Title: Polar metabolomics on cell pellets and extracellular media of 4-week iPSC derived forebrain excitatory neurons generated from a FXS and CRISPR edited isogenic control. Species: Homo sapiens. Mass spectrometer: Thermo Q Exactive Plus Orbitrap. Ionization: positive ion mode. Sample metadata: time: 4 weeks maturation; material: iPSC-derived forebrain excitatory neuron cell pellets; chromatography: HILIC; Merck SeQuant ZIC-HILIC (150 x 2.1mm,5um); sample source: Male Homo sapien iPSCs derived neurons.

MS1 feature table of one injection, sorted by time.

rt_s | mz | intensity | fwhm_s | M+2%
635 | 188.107 | 3.9e4 | 12 | -
635 | 97.065 | 3.7e4 | 12 | -
635 | 192.139 | 3.4e4 | 16 | -
636 | 709.648 | 2.5e5 | 17 | -
636 | 248.077 | 9.1e4 | 13 | -
636 | 237.164 | 5.2e4 | 31 | -
636 | 617.947 | 4.9e4 | 9 | -
636 | 170.093 | 4.2e4 | 10 | -
636 | 173.092 | 4.0e4 | 31 | -
636 | 200.237 | 3.9e4 | 26 | -
636 | 149.096 | 3.6e4 | 12 | -
637 | 710.078 | 7.0e5 | 20 | -
637 | 710.364 | 2.6e5 | 26 | -
637 | 257.153 | 6.0e4 | 78 | -
637 | 188.129 | 4.9e4 | 38 | -
637 | 75.094 | 4.4e4 | 41 | -
639 | 709.934 | 6.5e5 | 20 | -
639 | 710.221 | 4.4e5 | 20 | -
639 | 651.115 | 1.5e5 | 23 | -
639 | 302.146 | 8.0e4 | 15 | -
639 | 215.094 | 3.9e4 | 23 | -
640 | 104.071 | 7.0e5 | 48 | -
640 | 710.650 | 1.7e5 | 10 | -
640 | 212.087 | 7.4e4 | 12 | -
640 | 314.269 | 5.1e4 | 62 | -
642 | 164.128 | 5.7e5 | 19 | -
642 | 669.079 | 5.3e5 | 20 | 54
642 | 263.087 | 2.6e5 | 16 | -
642 | 262.051 | 1.4e5 | 16 | -
642 | 657.149 | 1.2e5 | 15 | -
642 | 277.103 | 1.1e5 | 13 | -
642 | 126.128 | 7.6e4 | 196 | -
642 | 70.571 | 6.2e4 | 23 | -
642 | 113.060 | 5.2e4 | 31 | -
642 | 824.246 | 4.8e4 | 6 | -
642 | 137.107 | 4.5e4 | 16 | -
642 | 116.075 | 3.7e4 | 28 | -
642 | 189.123 | 3.6e4 | 36 | -
642 | 281.164 | 3.4e4 | 13 | -
643 | 309.166 | 3.6e5 | 17 | -
643 | 484.117 | 2.3e5 | 15 | -
643 | 188.176 | 2.2e5 | 39 | -
643 | 637.140 | 1.5e5 | 26 | -
643 | 308.082 | 1.4e5 | 12 | -
643 | 309.095 | 7.0e4 | 52 | -
643 | 231.044 | 6.6e4 | 9 | -
643 | 691.061 | 5.7e4 | 20 | -
643 | 153.288 | 5.1e4 | 9 | -
643 | 216.123 | 4.8e4 | 63 | -
643 | 146.165 | 4.7e4 | 20 | -
643 | 191.180 | 4.7e4 | 9 | -
643 | 187.144 | 4.5e4 | 13 | -
643 | 133.086 | 4.2e4 | 7 | -
643 | 174.149 | 3.6e4 | 12 | -
645 | 74.061 | 7.9e5 | 96 | -
645 | 636.145 | 3.6e5 | 26 | -
645 | 621.569 | 1.8e5 | 7 | -
645 | 710.507 | 1.7e5 | 23 | -
645 | 711.126 | 1.5e5 | 15 | -
645 | 306.075 | 4.8e4 | 20 | -
645 | 168.069 | 4.7e4 | 19 | -
645 | 200.165 | 4.7e4 | 17 | -
645 | 205.086 | 3.9e4 | 31 | -
645 | 167.093 | 3.8e4 | 15 | -
646 | 249.072 | 5.1e5 | 15 | -
646 | 245.077 | 1.6e5 | 15 | -
646 | 733.107 | 1.4e5 | 16 | -
646 | 755.090 | 1.0e5 | 20 | -
646 | 271.054 | 8.9e4 | 12 | -
648 | 621.193 | 1.8e5 | 25 | -
648 | 547.972 | 9.1e4 | 22 | -
648 | 212.085 | 6.5e4 | 58 | -
648 | 375.224 | 4.9e4 | 12 | -
648 | 269.169 | 4.7e4 | 38 | -
648 | 203.184 | 3.3e4 | 17 | -
649 | 223.119 | 4.9e5 | 247 | -
649 | 280.169 | 1.7e5 | 57 | -
649 | 444.032 | 1.5e5 | 36 | -
649 | 388.181 | 1.1e5 | 51 | -
649 | 187.108 | 5.0e4 | 103 | -
651 | 484.976 | 3.4e5 | 19 | -
651 | 502.003 | 2.1e5 | 17 | -
651 | 142.939 | 1.1e5 | 13 | -
651 | 183.965 | 6.4e4 | 10 | -
651 | 135.117 | 4.7e4 | 45 | -
651 | 81.018 | 3.7e4 | 9 | -
651 | 133.101 | 3.5e4 | 23 | -
652 | 94.046 | 7.3e4 | 80 | -
652 | 164.921 | 6.8e4 | 10 | -
652 | 262.898 | 4.1e4 | 13 | -
652 | 530.034 | 4.0e4 | 10 | -
653 | 83.061 | 8.4e5 | 71 | -
653 | 167.118 | 6.7e4 | 123 | -
653 | 191.180 | 5.8e4 | 13 | -
653 | 268.212 | 4.9e4 | 55 | -
653 | 105.034 | 4.8e4 | 35 | -
653 | 164.082 | 4.0e4 | 31 | -
653 | 132.056 | 4.0e4 | 36 | -
653 | 195.113 | 3.8e4 | 9 | -
655 | 100.113 | 1.0e6 | 32 | -
655 | 297.057 | 8.5e4 | 20 | -
655 | 152.057 | 4.4e4 | 39 | -
655 | 164.092 | 4.0e4 | 17 | -
655 | 185.165 | 4.0e4 | 23 | -
655 | 115.051 | 3.6e4 | 7 | -
656 | 506.960 | 1.1e5 | 17 | -
656 | 528.940 | 5.3e4 | 13 | -
656 | 84.056 | 5.0e4 | 42 | -
656 | 383.218 | 4.7e4 | 35 | -
656 | 88.079 | 4.7e4 | 13 | -
658 | 240.143 | 4.4e4 | 12 | -
658 | 132.121 | 4.3e4 | 64 | -
658 | 402.840 | 3.1e4 | 10 | -
659 | 236.998 | 1.4e5 | 15 | -
659 | 218.150 | 6.3e4 | 13 | -
659 | 256.030 | 5.5e4 | 17 | -
661 | 357.934 | 1.0e5 | 32 | -
661 | 103.087 | 4.9e4 | 86 | -
661 | 112.040 | 4.1e4 | 20 | -
661 | 182.118 | 3.9e4 | 22 | -
662 | 131.082 | 5.1e4 | 94 | -
662 | 212.087 | 4.6e4 | 10 | -
662 | 168.113 | 4.5e4 | 12 | -
662 | 164.107 | 3.7e4 | 44 | -
662 | 214.253 | 3.4e4 | 13 | -
662 | 173.165 | 3.2e4 | 9 | -
662 | 234.149 | 3.0e4 | 9 | -
664 | 298.187 | 3.2e5 | 19 | -
664 | 380.858 | 1.0e5 | 42 | -
664 | 290.269 | 4.6e4 | 76 | -
664 | 358.876 | 4.4e4 | 22 | -
664 | 316.961 | 4.2e4 | 36 | -
664 | 232.170 | 4.2e4 | 16 | -
664 | 214.217 | 3.9e4 | 15 | -
665 | 278.881 | 9.4e4 | 74 | -
665 | 556.138 | 8.4e4 | 16 | -
665 | 163.098 | 4.9e4 | 41 | -
665 | 480.830 | 4.6e4 | 9 | -
665 | 356.076 | 4.3e4 | 13 | -
665 | 440.825 | 4.2e4 | 16 | -
665 | 113.060 | 3.8e4 | 22 | -
665 | 399.890 | 3.3e4 | 13 | -
665 | 179.118 | 3.1e4 | 13 | -
667 | 379.916 | 9.2e4 | 54 | -
667 | 297.916 | 6.1e4 | 74 | -
667 | 341.003 | 3.6e4 | 10 | -
668 | 382.866 | 9.6e4 | 74 | -
668 | 209.139 | 4.9e4 | 96 | -
668 | 166.123 | 4.3e4 | 33 | -
669 | 186.124 | 5.2e4 | 49 | -
669 | 627.200 | 4.4e4 | 7 | -
669 | 204.008 | 4.2e4 | 35 | -
669 | 137.107 | 3.2e4 | 26 | -
671 | 278.910 | 7.2e4 | 54 | -
671 | 240.925 | 6.6e4 | 52 | -
671 | 239.106 | 6.2e4 | 15 | -
671 | 439.883 | 4.0e4 | 19 | -
671 | 316.866 | 4.0e4 | 20 | -
671 | 209.165 | 3.8e4 | 10 | -
672 | 262.907 | 3.4e5 | 80 | -
672 | 300.892 | 1.8e5 | 74 | -
672 | 300.984 | 1.3e5 | 86 | -
672 | 483.992 | 1.2e5 | 20 | -
672 | 322.874 | 9.5e4 | 61 | -
672 | 297.243 | 4.2e4 | 41 | -
672 | 105.074 | 3.5e4 | 22 | -
672 | 153.091 | 3.2e4 | 17 | -
672 | 256.263 | 2.9e4 | 12 | -
674 | 458.848 | 6.3e4 | 25 | -
674 | 149.082 | 6.0e4 | 162 | -
674 | 149.096 | 3.8e4 | 25 | -
675 | 340.884 | 8.3e4 | 81 | -
675 | 115.076 | 3.5e4 | 10 | -
675 | 143.118 | 3.5e4 | 9 | -
677 | 178.036 | 4.9e4 | 83 | -
677 | 127.062 | 3.3e4 | 20 | -
678 | 218.984 | 1.6e5 | 93 | -
678 | 159.100 | 5.6e4 | 90 | -
678 | 280.162 | 4.6e4 | 13 | -
678 | 198.149 | 3.2e4 | 19 | -
680 | 183.975 | 2.4e5 | 87 | -
680 | 281.939 | 7.3e4 | 87 | -
680 | 167.090 | 4.9e4 | 26 | -
680 | 279.102 | 3.9e4 | 29 | -
680 | 205.155 | 3.1e4 | 10 | -
681 | 198.087 | 5.7e4 | 12 | -
681 | 194.154 | 4.0e4 | 49 | -
681 | 228.123 | 3.7e4 | 16 | -
681 | 172.146 | 3.4e4 | 12 | -
683 | 90.092 | 1.0e6 | 71 | -
683 | 87.092 | 1.0e6 | 13 | -
683 | 136.112 | 4.3e4 | 31 | -
683 | 182.081 | 3.9e4 | 17 | -
684 | 131.086 | 2.2e5 | 219 | -
684 | 188.129 | 5.3e4 | 63 | -
684 | 401.898 | 4.6e4 | 68 | -
684 | 203.184 | 3.7e4 | 17 | -
685 | 198.128 | 4.9e4 | 12 | -
685 | 116.075 | 4.8e4 | 32 | -
685 | 173.165 | 4.6e4 | 16 | -
